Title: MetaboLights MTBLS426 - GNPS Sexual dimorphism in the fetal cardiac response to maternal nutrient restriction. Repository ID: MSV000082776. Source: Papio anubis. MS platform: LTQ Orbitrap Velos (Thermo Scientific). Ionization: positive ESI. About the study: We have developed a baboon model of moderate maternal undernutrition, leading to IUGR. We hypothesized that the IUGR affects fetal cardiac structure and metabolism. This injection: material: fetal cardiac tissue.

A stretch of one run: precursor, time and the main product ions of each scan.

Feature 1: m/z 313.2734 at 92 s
<x>295.175 253.282 136.988 296.283 272.027 183.033 197.196 203.179 165.129 81.070 268.743 232.163 239.281 123.042</x>
<i>100 46 29 27 21 20 20 14 14 13 12 11 11 10</i>

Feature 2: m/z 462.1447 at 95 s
<x>445.216 443.986 438.886 404.096 430.435 340.058 416.372 402.119 421.928 304.272</x>
<i>100 18 13 10 6 6 6 5 5 5</i>

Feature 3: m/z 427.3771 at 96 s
<x>269.214 287.267 129.097 185.155 315.232 409.101 111.020 297.333 353.206</x>
<i>100 27 11 10 9 8 6 6 5</i>

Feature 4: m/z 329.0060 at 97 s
<x>253.025 251.034 311.244 209.154 297.153 120.998 197.110 273.119 106.958 182.963 175.929 159.066</x>
<i>100 36 20 10 8 7 6 5 5 5 5 4</i>

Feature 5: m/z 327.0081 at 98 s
<x>250.972 309.272 308.229 283.147 239.095 201.144 174.949 150.076 310.149 98.972 253.247 291.258 184.077 199.016</x>
<i>100 13 10 10 10 10 8 7 7 6 6 6 4 4</i>

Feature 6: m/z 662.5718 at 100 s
<x>645.678 644.372 574.096 627.772 297.172 191.185 627.107 355.351 621.807 272.037 287.327 306.160 628.420 565.300</x>
<i>100 43 26 18 18 17 14 9 9 7 6 5 4 4</i>

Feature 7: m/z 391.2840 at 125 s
<x>279.209 148.941 113.098 166.926 261.159 71.057</x>
<i>100 95 39 33 19 13</i>

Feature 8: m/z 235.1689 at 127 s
<x>179.225 191.041 125.157 175.144 123.010 95.090 128.149</x>
<i>100 51 47 46 33 30 25</i>

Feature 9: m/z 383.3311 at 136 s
<x>323.056 247.194 295.335 213.191 365.009 267.314 324.857 339.933 356.932 303.217 173.094 253.250 262.851 131.020</x>
<i>100 51 40 33 32 31 27 27 25 21 20 20 19 15</i>

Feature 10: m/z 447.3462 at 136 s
<x>289.077 141.158 307.329 430.681 431.296 428.813 349.337 224.991 212.128 220.104 420.875 197.066 83.119 272.984</x>
<i>100 81 51 47 43 40 13 8 8 7 7 7 6 6</i>

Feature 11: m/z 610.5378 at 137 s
<x>355.147 575.654 337.371 355.974 372.284 593.281 577.312 425.414 221.157 429.146 314.360 281.066</x>
<i>100 38 19 18 16 14 8 7 7 6 5 4</i>

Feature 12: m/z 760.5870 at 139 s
<x>184.028 505.265 421.082 575.640 515.431 743.073 304.972 503.285 504.290 417.141 369.298 221.097 184.992 282.088</x>
<i>100 38 31 21 20 17 16 12 11 8 8 7 6 6</i>

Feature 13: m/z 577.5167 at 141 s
<x>265.311 239.244 247.267 559.841 559.126 135.063 321.270 132.983 264.318 319.346 181.137 321.978 121.035 151.032</x>
<i>100 33 25 20 19 18 16 14 14 11 11 10 10 9</i>

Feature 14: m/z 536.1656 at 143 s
<x>519.265 503.298 518.364 281.194 299.035 297.254 476.923</x>
<i>100 45 14 10 9 8 4</i>

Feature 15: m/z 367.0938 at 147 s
<x>309.128 340.133 349.032 215.044 147.070 241.189 307.236</x>
<i>100 41 16 10 9 5 4</i>

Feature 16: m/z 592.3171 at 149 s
<x>575.268 529.430 583.713 576.060 473.455 511.327 548.330</x>
<i>100 24 21 11 8 6 5</i>

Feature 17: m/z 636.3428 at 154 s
<x>619.486 573.447 517.513 394.058 235.201 385.464 323.305 601.350 499.376 515.405 279.217 617.987</x>
<i>100 26 12 12 8 7 6 6 6 6 5 5</i>

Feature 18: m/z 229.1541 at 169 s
<x>211.119 197.131 212.098 201.158 155.164 183.103 178.988 140.015 185.198 124.016 108.102 174.121 187.135 142.085</x>
<i>100 58 39 32 17 13 12 8 8 6 6 6 5 5</i>

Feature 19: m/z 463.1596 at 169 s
<x>268.104 136.062 334.727 260.113 413.737</x>
<i>100 76 13 10 8</i>

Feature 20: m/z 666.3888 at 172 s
<x>649.504 631.430 657.637 648.638</x>
<i>100 20 18 10</i>

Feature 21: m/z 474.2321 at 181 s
<x>465.887 216.082 260.120 456.973 429.315 411.281 439.318 123.003 342.309 298.223</x>
<i>100 72 70 55 47 14 6 5 5 4</i>

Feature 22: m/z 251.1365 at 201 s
<x>192.065 128.922 233.205 144.965 175.155 91.985 193.096 191.235 205.084 95.033 107.018</x>
<i>100 39 27 19 15 13 11 8 7 6 5</i>

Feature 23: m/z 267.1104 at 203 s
<x>160.869 249.277 136.070 122.151 235.136 209.202 185.064 123.147 225.153 139.070 155.070 157.076 211.138 124.109</x>
<i>100 97 69 51 30 26 22 18 17 17 15 15 13 8</i>

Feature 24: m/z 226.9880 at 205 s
<x>209.079 169.031 167.047 144.945 168.042 154.925 209.918 199.061 85.103 102.917 181.170 185.117 129.002 157.158</x>
<i>100 71 62 58 45 36 30 24 15 13 11 10 10 8</i>

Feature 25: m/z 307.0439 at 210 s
<x>307.044 175.001 160.901 144.927 250.808 164.082 128.952</x>
<i>100 69 50 16 7 6 3</i>

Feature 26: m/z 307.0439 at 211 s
<x>175.025 144.113 289.301 149.143 247.297 164.122 290.267 225.188 271.285 263.020 151.178</x>
<i>100 15 12 10 8 8 8 7 6 5 4</i>

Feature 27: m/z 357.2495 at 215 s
<x>229.280 298.332 230.240 269.094 245.147 349.239 259.063 339.371 267.121 285.246 342.219 286.975 304.286 247.193</x>
<i>100 49 16 15 14 12 10 10 10 10 10 9 7 7</i>

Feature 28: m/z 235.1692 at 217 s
<x>217.175 193.044 199.120 165.180 127.064 158.954 218.207 207.162</x>
<i>100 24 13 10 7 5 5 5</i>

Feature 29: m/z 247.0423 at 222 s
<x>229.224 188.072 187.161 215.199 85.031 137.152 219.150 122.153 145.047 104.101 191.106 167.016 124.046 118.969</x>
<i>100 35 22 17 16 8 7 7 7 6 6 6 5 5</i>

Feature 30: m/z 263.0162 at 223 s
<x>230.247 245.174 231.217 203.200 132.074 198.240 221.143 86.065 109.079 202.173 137.042 104.115 219.164 119.075</x>
<i>100 56 32 27 19 12 12 8 8 6 5 4 4 4</i>

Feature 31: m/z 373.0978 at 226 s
<x>328.235 355.350 356.286 357.233 341.313 329.361 284.171 227.243 363.816 132.986 285.324 269.307 270.268 177.113</x>
<i>100 64 47 38 22 14 13 10 9 9 8 8 7 7</i>

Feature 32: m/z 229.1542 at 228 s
<x>115.992 197.236 181.151 86.017 211.188 170.085 185.163 200.081 140.987 60.039 155.054</x>
<i>100 40 15 14 14 13 8 6 5 5 4</i>

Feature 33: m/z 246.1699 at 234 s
<x>187.099 229.085 214.154 228.219 155.084 211.180 143.000 204.064 130.026 106.994 218.944</x>
<i>100 46 36 32 6 5 5 5 5 5 4</i>

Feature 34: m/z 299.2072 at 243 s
<x>198.151 256.181 155.145 267.232 281.209 199.223</x>
<i>100 19 13 11 8 6</i>

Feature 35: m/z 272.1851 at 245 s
<x>140.120 123.075 254.203 58.018 255.237 84.105</x>
<i>100 54 40 38 32 9</i>

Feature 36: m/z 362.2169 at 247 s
<x>262.076 330.281 344.224 298.161 204.030 184.168 244.090 302.052 345.333 102.075 306.218 222.137 263.064 354.426</x>
<i>100 65 53 28 18 17 14 12 11 8 7 7 6 5</i>

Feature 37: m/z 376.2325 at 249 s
<x>276.183 358.284 344.296 287.182 359.288 102.069 258.224 240.092 332.187 204.147 288.186</x>
<i>100 29 18 12 10 8 8 7 6 5 4</i>

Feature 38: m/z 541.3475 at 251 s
<x>341.276 532.732 423.302 523.329 284.223 201.979 534.607 441.456 517.201 301.243 505.265 507.935 498.161 455.383</x>
<i>100 44 40 35 34 30 29 29 13 10 9 8 7 7</i>

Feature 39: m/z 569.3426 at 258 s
<x>168.138 569.342 202.108 369.238 184.073 298.011 387.866</x>
<i>100 57 15 11 8 4 4</i>

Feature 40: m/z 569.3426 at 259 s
<x>167.999 551.451 369.271 381.282 469.481 184.067 561.028 453.456 451.439 562.203 508.184 476.675 547.068 243.208</x>
<i>100 40 31 20 16 14 14 12 12 12 11 11 11 10</i>

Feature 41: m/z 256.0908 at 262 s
<x>196.150 238.203 195.252 197.180 225.218 154.027 239.190</x>
<i>100 61 15 11 7 5 5</i>

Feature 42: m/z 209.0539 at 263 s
<x>181.051 190.997 140.966 165.208 139.029 126.956 167.129 179.143 191.890 168.022 128.045 135.056 109.117</x>
<i>100 90 47 12 10 10 10 9 9 6 5 5 4</i>

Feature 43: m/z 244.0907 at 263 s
<x>210.057 182.062 228.068 128.015 127.012 192.047 244.091 141.995 140.992 181.059</x>
<i>100 41 25 14 12 8 7 6 5 5</i>

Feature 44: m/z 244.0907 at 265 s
<x>228.076 210.058 227.040 209.212 213.083</x>
<i>100 94 11 6 4</i>

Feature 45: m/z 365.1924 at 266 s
<x>269.269 329.295 219.114 347.334 302.240 317.313 348.195 311.265 287.194 251.229 275.205 293.328 281.288 232.024</x>
<i>100 30 28 26 26 18 12 12 11 9 8 7 7 6</i>

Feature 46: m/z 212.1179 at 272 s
<x>180.091 194.148 195.145 148.130 153.168 152.016 182.102 165.104 142.141</x>
<i>100 58 16 15 13 12 12 8 6</i>

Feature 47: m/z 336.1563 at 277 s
<x>135.986 300.316 318.239 242.213 304.188 290.197 217.975 319.302 225.165 295.361 244.046 100.976 131.143</x>
<i>100 38 25 23 14 10 10 9 7 6 6 5 4</i>

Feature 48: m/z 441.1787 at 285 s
<x>341.305 238.109 184.170 423.315 102.031 140.105 302.289 287.333 258.249 269.218</x>
<i>100 87 49 37 23 22 20 12 12 8</i>

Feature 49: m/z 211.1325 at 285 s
<x>193.028 147.186 165.151 151.068 119.116 133.065 169.185 111.084 153.087</x>
<i>100 32 21 18 15 13 8 7 5</i>

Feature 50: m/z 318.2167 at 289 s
<x>318.217 102.091 218.128 217.127 103.094 216.123 123.117 177.095 176.091 178.096 124.120 104.095 125.124 160.069</x>
<i>100 15 13 10 7 6 4 4 4 3 2 1 1 1</i>

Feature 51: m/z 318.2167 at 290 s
<x>218.123 187.184 102.077 301.161 217.078 216.111 255.238 300.293 103.029 259.180 262.231 277.081 184.184 219.132</x>
<i>100 93 79 56 54 42 40 31 27 19 15 15 13 11</i>

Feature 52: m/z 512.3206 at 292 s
<x>477.391 495.331 319.291 301.261 494.079 487.391 480.329 371.276 274.140 452.265 283.218 423.370 489.874 503.423</x>
<i>100 65 59 37 25 16 11 11 11 10 10 9 8 8</i>

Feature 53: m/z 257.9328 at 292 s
<x>239.084 123.116 234.898 208.042 160.084 234.880 233.902 106.902 240.059 93.988 130.079 218.000 183.039</x>
<i>100 46 36 31 23 22 18 16 16 14 14 14 12</i>

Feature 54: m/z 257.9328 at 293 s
<x>240.126 241.233 223.185 226.132 167.013 125.109 238.824 221.255 182.174 158.103 229.169 216.920 155.012 225.205</x>
<i>100 83 22 19 13 12 11 11 10 10 8 8 7 7</i>

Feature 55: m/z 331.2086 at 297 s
<x>253.063 313.099 199.130 185.103 303.295 255.044 314.090 243.175 299.283 216.214 215.136 171.072 124.993 124.125</x>
<i>100 83 46 36 36 34 32 20 19 19 18 17 17 17</i>

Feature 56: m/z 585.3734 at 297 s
<x>585.375 284.185 184.169 385.268 485.286 184.073 202.107 123.117 467.346</x>
<i>100 36 27 10 6 5 3 2 2</i>

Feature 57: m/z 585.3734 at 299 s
<x>284.184 184.142 385.326 485.408 567.406 467.444 412.320</x>
<i>100 52 27 22 15 7 4</i>

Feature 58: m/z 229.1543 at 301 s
<x>211.227 197.030 153.190 213.211 212.180 125.045 201.188 183.912 118.089 169.108</x>
<i>100 15 13 11 11 9 8 6 5 4</i>

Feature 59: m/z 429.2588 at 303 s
<x>382.273 258.155 341.093 125.095 383.310 411.288 140.038 319.042 359.172</x>
<i>100 47 17 16 16 14 9 7 5</i>

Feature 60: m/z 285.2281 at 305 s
<x>185.092 228.154 143.143 267.128</x>
<i>100 15 15 8</i>

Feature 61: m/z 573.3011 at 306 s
<x>202.024 373.205 284.136 526.430 144.923 202.976 555.217 563.961 402.211 537.464</x>
<i>100 42 25 19 12 9 9 5 5 5</i>

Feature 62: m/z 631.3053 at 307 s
<x>373.197 631.306 260.113 123.117 202.108 529.857 385.120 137.176 395.003 184.981 188.018 175.165</x>
<i>100 88 87 18 12 6 6 5 5 5 5 5</i>

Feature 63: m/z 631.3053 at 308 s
<x>373.181 260.163 299.241 613.742 317.010 374.245 541.388 613.116 490.483 342.321 460.295 574.106 328.254 493.031</x>
<i>100 83 39 20 18 17 17 16 16 14 14 14 10 10</i>

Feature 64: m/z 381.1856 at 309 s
<x>363.214 346.225 345.325 321.172 349.210 322.931 307.330 309.342 315.179 337.022 209.161 172.006 214.894 278.953</x>
<i>100 37 27 19 16 14 11 10 8 8 8 8 7 7</i>

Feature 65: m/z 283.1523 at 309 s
<x>199.144 195.063 283.151 130.086 241.097 189.125</x>
<i>100 73 25 24 7 5</i>

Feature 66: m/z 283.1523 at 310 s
<x>265.096 199.039 195.079 251.124 220.086 205.130 223.112 207.107 139.050 169.066 237.213 266.272 241.126 108.903</x>
<i>100 78 45 19 14 13 9 8 7 7 7 7 6 5</i>

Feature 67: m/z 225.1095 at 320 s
<x>207.180 149.988 179.149 193.152 167.112 183.229 135.048 207.891 189.156 168.079 181.082 123.043 155.107 175.130</x>
<i>100 51 22 18 17 14 13 13 10 9 8 7 7 7</i>

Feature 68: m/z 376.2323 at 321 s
<x>116.078 358.333 359.287 300.270 234.174 313.220 317.236 316.320 347.269 320.190 141.895 166.117</x>
<i>100 43 11 10 10 8 5 5 5 4 4 4</i>

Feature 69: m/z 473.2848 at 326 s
<x>373.227 426.371 302.243 333.241 102.077 184.146 374.270 455.446 417.292 456.454</x>
<i>100 40 20 16 13 11 9 8 5 5</i>

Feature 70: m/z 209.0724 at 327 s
<x>191.169 165.154 167.214 149.152 107.042 181.121 177.214 173.198 159.200 121.093 135.119 111.149 151.133 85.087</x>
<i>100 66 60 35 29 26 26 22 19 19 18 13 11 10</i>

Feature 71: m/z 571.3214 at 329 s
<x>371.299 202.149 402.329 524.543 372.457 397.442 331.334 553.490 453.476</x>
<i>100 26 11 11 8 6 5 4 4</i>

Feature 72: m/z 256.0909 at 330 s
<x>238.149 239.068 225.056 159.169 228.233 221.215 207.022 224.134 196.810 178.996 142.063 209.102 114.091 155.070</x>
<i>100 75 37 21 18 17 10 9 8 7 7 7 7 6</i>

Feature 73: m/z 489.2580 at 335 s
<x>389.299 471.340 481.235 442.486 326.126 200.042 457.233 472.257 342.401 408.959 474.092 168.104 453.445 415.276</x>
<i>100 97 62 45 41 38 38 31 30 25 20 20 20 17</i>

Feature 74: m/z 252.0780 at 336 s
<x>224.106 207.124 234.207 235.121</x>
<i>100 45 18 7</i>

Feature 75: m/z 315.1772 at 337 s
<x>315.178 227.089 255.112 283.108 195.063 241.096 255.159 145.004 256.161 283.150 115.964 287.137 281.175</x>
<i>100 11 5 4 2 2 2 1 1 1 1 1 1</i>

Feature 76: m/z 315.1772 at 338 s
<x>283.146 297.247 255.192 227.091 298.244 269.257 216.219 279.307 280.207 267.173 256.170</x>
<i>100 37 13 13 13 10 7 6 6 4 4</i>

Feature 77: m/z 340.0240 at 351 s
<x>322.326 323.146 265.316 246.105 280.200 211.124 294.258 125.105 221.053 281.232 304.284 216.177 282.028 321.322</x>
<i>100 19 15 13 12 11 9 7 6 6 6 6 6 6</i>

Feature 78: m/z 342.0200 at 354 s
<x>324.296 325.097 297.175 310.255 200.043 295.191 298.176 296.120 198.186 242.203 172.888 299.089 95.069 245.097</x>
<i>100 28 27 25 20 17 17 15 15 13 13 12 12 10</i>

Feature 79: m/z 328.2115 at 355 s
<x>228.137 297.167 311.253 188.111 310.333 288.168 271.886 293.237 268.175 283.222 296.275 229.032 251.186 184.219</x>
<i>100 44 17 11 10 7 7 5 5 5 5 5 5 4</i>

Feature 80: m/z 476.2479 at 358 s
<x>216.112 262.132 458.360 459.389 431.361 244.139 298.228 375.278 344.332</x>
<i>100 72 20 17 15 10 8 6 4</i>

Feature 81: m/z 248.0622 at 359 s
<x>231.188 165.095 122.861 220.191 146.064 143.030 188.154</x>
<i>100 15 14 7 6 6 5</i>

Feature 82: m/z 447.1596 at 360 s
<x>289.134 431.232 429.322 141.094 430.360 411.381 417.314 387.100 85.042 415.314 119.026 438.200 347.277 216.193</x>
<i>100 83 64 42 32 32 25 24 20 20 18 17 15 15</i>

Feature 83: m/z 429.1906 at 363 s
<x>279.090 411.232 119.013 132.984 341.109</x>
<i>100 80 17 16 8</i>

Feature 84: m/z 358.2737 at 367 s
<x>341.132 299.263 340.121 314.350 284.268 322.183 326.051 227.185 285.246 275.163 296.170 246.062 152.084 286.085</x>
<i>100 65 55 29 29 28 25 20 17 16 16 14 13 13</i>

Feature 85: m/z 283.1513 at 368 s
<x>195.068 265.181 205.197 189.155 251.105 220.202 235.172 223.207 247.222 255.233 225.079 239.248 237.273 133.116</x>
<i>100 86 35 27 20 16 16 15 13 11 11 10 9 7</i>

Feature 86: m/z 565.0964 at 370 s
<x>342.020 340.024 505.076 394.008</x>
<i>100 51 37 5</i>

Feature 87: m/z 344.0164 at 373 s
<x>326.226 244.178 285.194 327.310 334.174 241.249 175.068 316.169 281.263 242.089 211.064 132.942 212.151 252.139</x>
<i>100 40 33 31 16 15 15 13 13 13 12 11 11 10</i>

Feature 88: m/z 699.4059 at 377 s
<x>699.406 216.123 202.107 485.286 284.185 499.301 298.201 416.228 123.117 402.213 581.379 285.179</x>
<i>100 34 26 17 13 11 10 5 4 4 3 1</i>

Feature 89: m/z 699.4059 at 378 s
<x>599.561 499.377 485.374 216.170 298.228 284.217 581.528 567.533 202.040 402.329 416.341 681.441 367.387 166.138</x>
<i>100 96 88 76 62 52 46 43 34 30 20 14 6 5</i>

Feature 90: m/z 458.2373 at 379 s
<x>216.030 244.052 441.276 123.087 168.099 440.478 287.221 245.082 169.121 298.189 242.132 327.218 409.333 326.137</x>
<i>100 99 22 13 12 11 9 8 7 7 5 4 4 4</i>

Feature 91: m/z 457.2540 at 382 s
<x>168.127 286.190 439.291 216.127 244.213 440.319 397.103 448.396 410.358 123.092 242.222 425.038</x>
<i>100 26 18 18 18 11 8 7 5 5 5 4</i>
